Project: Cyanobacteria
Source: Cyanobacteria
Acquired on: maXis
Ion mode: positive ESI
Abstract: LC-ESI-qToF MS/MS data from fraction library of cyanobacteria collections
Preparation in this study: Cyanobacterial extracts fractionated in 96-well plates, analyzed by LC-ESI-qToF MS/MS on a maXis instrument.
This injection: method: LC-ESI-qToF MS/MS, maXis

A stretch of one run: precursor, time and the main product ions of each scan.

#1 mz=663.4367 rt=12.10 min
158.964=24%
226.952=55%
307.111=20%
362.927=58%
383.140=28%
384.145=42%
430.912=34%
439.203=98%
440.204=25%
495.264=100%
496.266=50%
498.905=20%
551.333=92%
552.331=25%
607.392=96%
608.395=71%
609.400=18%
661.443=21%

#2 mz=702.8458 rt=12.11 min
158.961=20%
189.121=10%
226.950=71%
362.927=36%
430.914=100%
439.200=19%
441.353=11%
486.445=12%
495.265=28%
498.905=26%
499.900=12%
551.351=13%
566.891=13%
663.452=32%
685.437=11%
699.483=22%
699.983=11%
700.651=11%

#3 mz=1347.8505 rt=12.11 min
362.923=2%
397.228=2%
498.910=2%
529.302=2%
564.969=2%
657.458=2%
680.232=2%
685.016=2%
685.435=100%
685.537=5%
686.438=50%
686.525=3%
687.442=16%
688.438=3%
695.987=2%
923.547=2%
1023.829=2%
1074.726=3%

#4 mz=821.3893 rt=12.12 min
158.965=7%
160.113=7%
162.091=7%
162.111=7%
163.120=12%
175.146=7%
226.949=7%
229.136=7%
381.268=7%
440.392=7%
488.328=6%
631.447=7%
682.653=7%
685.435=100%
686.438=48%
687.446=29%
694.828=6%
819.666=8%

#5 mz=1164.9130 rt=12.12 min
158.965=17%
226.953=25%
350.245=7%
362.924=11%
420.888=12%
430.913=9%
495.561=10%
498.902=29%
508.543=7%
508.593=11%
566.883=8%
685.436=100%
686.435=50%
687.443=16%
688.440=8%
698.346=7%
1095.672=8%
1096.689=8%

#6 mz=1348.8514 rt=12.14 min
158.965=2%
226.952=5%
227.950=3%
362.928=3%
430.907=4%
634.865=2%
634.899=2%
646.628=3%
685.259=2%
685.434=100%
685.545=3%
686.436=39%
687.439=10%
727.456=3%
734.856=2%
770.836=3%
907.558=2%
1331.429=3%

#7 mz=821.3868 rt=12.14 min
144.074=5%
146.098=5%
158.114=5%
158.967=9%
161.102=10%
164.141=6%
226.951=11%
242.920=5%
301.185=5%
430.921=5%
455.355=7%
488.355=6%
619.921=5%
685.431=100%
686.265=5%
686.438=54%
687.441=15%
818.667=6%

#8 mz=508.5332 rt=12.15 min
227.212=25%
256.261=53%
257.280=23%
284.295=100%
285.306=25%
298.305=31%
301.058=27%
354.374=40%
368.404=23%
373.705=28%
400.782=33%
412.205=27%
414.511=25%
439.145=29%
442.253=27%
481.122=29%
505.489=26%
506.591=32%

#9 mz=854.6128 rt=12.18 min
188.842=18%
214.972=30%
215.971=19%
216.983=19%
226.953=46%
265.961=18%
299.076=17%
362.926=18%
566.889=17%
610.623=37%
612.641=43%
613.655=29%
639.690=23%
640.676=17%
640.754=18%
851.606=18%
851.739=17%
852.620=100%

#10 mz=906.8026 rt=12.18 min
158.966=14%
226.952=100%
362.924=19%
430.912=31%
515.241=17%
520.249=19%
521.256=20%
566.888=18%
575.272=27%
634.880=27%
662.298=14%
685.431=14%
702.863=22%
770.856=15%
902.594=13%
903.560=48%
904.570=32%
904.654=32%

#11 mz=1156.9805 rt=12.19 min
226.952=34%
242.926=10%
294.940=17%
362.927=18%
379.934=9%
430.912=20%
481.167=9%
490.405=12%
494.286=9%
494.568=100%
495.570=54%
496.577=20%
497.344=11%
497.576=9%
498.901=13%
507.133=9%
543.008=10%
625.905=10%

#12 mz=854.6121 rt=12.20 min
173.138=16%
189.137=17%
190.144=17%
201.166=15%
214.975=23%
216.969=23%
226.950=60%
227.955=18%
322.265=19%
379.921=22%
610.626=28%
611.653=17%
612.641=37%
613.646=19%
614.641=15%
638.663=20%
851.596=36%
852.619=100%

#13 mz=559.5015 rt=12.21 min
158.970=51%
200.951=53%
249.151=55%
250.113=71%
279.205=67%
286.912=53%
289.192=72%
325.230=58%
330.834=59%
425.125=50%
449.190=50%
456.406=79%
471.347=59%
498.427=51%
502.879=55%
544.933=54%
557.215=60%
557.489=100%

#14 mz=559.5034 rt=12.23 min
143.915=66%
158.967=63%
226.949=100%
230.935=59%
268.309=72%
301.072=92%
321.247=73%
325.696=72%
354.894=58%
360.377=70%
430.480=56%
493.131=56%
494.131=70%
516.361=66%
526.326=62%
551.802=76%
556.703=62%
557.437=92%

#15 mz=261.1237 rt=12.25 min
76.047=86%
182.085=100%
188.979=66%
190.777=63%
190.983=44%
196.769=73%
222.990=85%
258.289=64%
259.090=76%

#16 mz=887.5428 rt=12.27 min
226.948=23%
467.535=8%
515.243=9%
516.242=9%
575.268=17%
576.257=10%
591.260=14%
593.287=9%
609.273=13%
610.267=8%
825.530=16%
826.535=11%
827.549=8%
869.554=11%
883.641=16%
884.677=9%
885.549=100%
885.661=8%

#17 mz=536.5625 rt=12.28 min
148.084=42%
158.961=41%
182.854=52%
210.842=53%
226.951=50%
242.896=51%
254.276=48%
256.266=41%
270.313=54%
284.293=67%
305.063=41%
318.791=48%
333.944=46%
448.970=43%
453.786=100%
520.149=41%
520.580=42%
534.551=60%

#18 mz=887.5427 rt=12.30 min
226.953=31%
430.910=14%
460.219=11%
463.247=10%
475.208=11%
494.572=10%
515.246=10%
575.262=13%
576.264=13%
591.258=30%
609.268=25%
610.277=15%
827.544=13%
883.652=22%
884.566=12%
885.432=10%
885.551=100%
885.643=11%

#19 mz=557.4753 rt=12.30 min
135.055=15%
226.259=19%
226.954=33%
270.322=17%
279.193=100%
280.201=30%
311.310=17%
352.897=23%
356.933=20%
446.175=16%
510.554=16%
511.336=16%
545.933=16%
546.482=19%
554.881=28%
555.382=16%
555.828=16%
555.864=18%

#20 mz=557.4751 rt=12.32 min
80.073=8%
163.109=7%
200.953=7%
214.254=8%
218.923=7%
226.955=7%
279.192=100%
280.197=13%
311.297=7%
362.927=12%
509.548=11%
526.851=8%
545.923=9%
546.467=7%
554.371=15%
554.925=8%
555.354=21%
555.470=7%

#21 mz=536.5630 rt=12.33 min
157.083=21%
158.963=35%
188.071=20%
226.951=38%
235.130=19%
244.212=23%
270.314=45%
282.273=23%
282.310=20%
284.294=100%
310.306=20%
427.237=21%
518.530=24%
533.323=22%
533.459=22%
533.827=27%
534.332=23%
534.564=47%

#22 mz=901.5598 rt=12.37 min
226.950=72%
362.920=15%
492.257=16%
521.250=20%
535.248=17%
547.275=19%
560.247=19%
561.255=22%
563.262=18%
575.258=44%
576.258=19%
608.255=19%
622.272=36%
623.284=100%
624.283=72%
625.298=18%
634.879=19%
770.851=21%

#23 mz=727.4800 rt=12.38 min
123.102=4%
158.962=3%
226.949=6%
317.931=3%
320.869=3%
322.872=3%
420.333=4%
430.917=3%
562.790=3%
641.453=3%
685.433=100%
686.436=49%
687.440=14%
688.444=5%
703.440=3%
706.490=3%
719.450=4%
724.668=4%

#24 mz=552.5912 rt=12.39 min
98.102=23%
151.109=22%
165.164=51%
189.165=37%
207.175=60%
225.185=100%
226.184=27%
254.285=23%
258.216=23%
268.303=22%
279.192=79%
282.314=22%
293.301=22%
294.328=28%
492.552=56%
508.559=26%
550.542=35%
550.621=49%

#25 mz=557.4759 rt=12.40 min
216.925=3%
226.954=3%
279.194=100%
280.195=18%
352.899=2%
420.884=3%
546.937=2%
553.889=3%
554.600=3%
554.877=2%
555.577=3%
555.848=3%

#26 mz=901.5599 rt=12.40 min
226.951=52%
362.927=23%
430.911=25%
460.221=11%
492.255=13%
517.239=16%
520.244=11%
547.268=17%
561.244=13%
563.263=42%
565.257=13%
575.261=32%
607.245=11%
622.279=50%
623.282=100%
624.291=46%
625.289=13%
898.593=16%

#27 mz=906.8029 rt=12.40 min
226.952=100%
294.940=22%
362.924=30%
430.913=19%
564.262=20%
566.885=19%
575.267=20%
576.268=21%
606.291=25%
623.282=26%
624.280=40%
702.868=22%
770.841=38%
838.848=18%
902.578=27%
903.578=59%
904.579=38%
904.654=58%

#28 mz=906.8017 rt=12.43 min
226.951=100%
294.940=16%
362.926=34%
430.912=16%
548.273=16%
563.266=14%
566.889=15%
575.262=25%
606.270=13%
623.270=18%
624.290=31%
625.280=20%
634.873=19%
770.859=22%
902.594=20%
903.573=32%
904.573=16%
904.643=29%

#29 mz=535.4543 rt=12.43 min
165.018=58%
226.945=100%
265.964=47%
282.316=48%
284.298=100%
285.299=46%
300.312=65%
401.944=48%
430.430=49%
448.174=46%
453.789=52%
471.792=47%
493.545=52%
524.825=47%
532.366=72%
532.567=88%
532.869=67%
533.547=53%

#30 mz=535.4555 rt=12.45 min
158.961=27%
192.989=28%
226.953=100%
238.266=20%
239.259=19%
265.962=26%
268.300=34%
284.295=31%
284.329=19%
314.951=22%
407.805=19%
419.274=22%
472.791=19%
512.011=19%
532.363=39%
532.537=23%
532.853=30%
533.867=30%

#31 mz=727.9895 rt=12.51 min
226.953=8%
314.256=6%
320.864=9%
321.144=6%
385.184=7%
399.314=6%
425.310=8%
426.029=8%
430.908=8%
440.986=6%
512.926=7%
515.905=7%
601.511=6%
656.843=9%
684.642=6%
685.434=100%
686.438=69%
699.032=7%

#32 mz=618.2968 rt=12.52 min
226.941=25%
315.048=60%
316.056=14%
317.046=20%
333.058=52%
334.067=11%
335.058=20%
430.894=21%
521.208=70%
522.211=23%
523.206=42%
524.208=13%
562.237=12%
577.271=100%
578.274=31%
579.271=54%
580.275=19%
615.554=14%
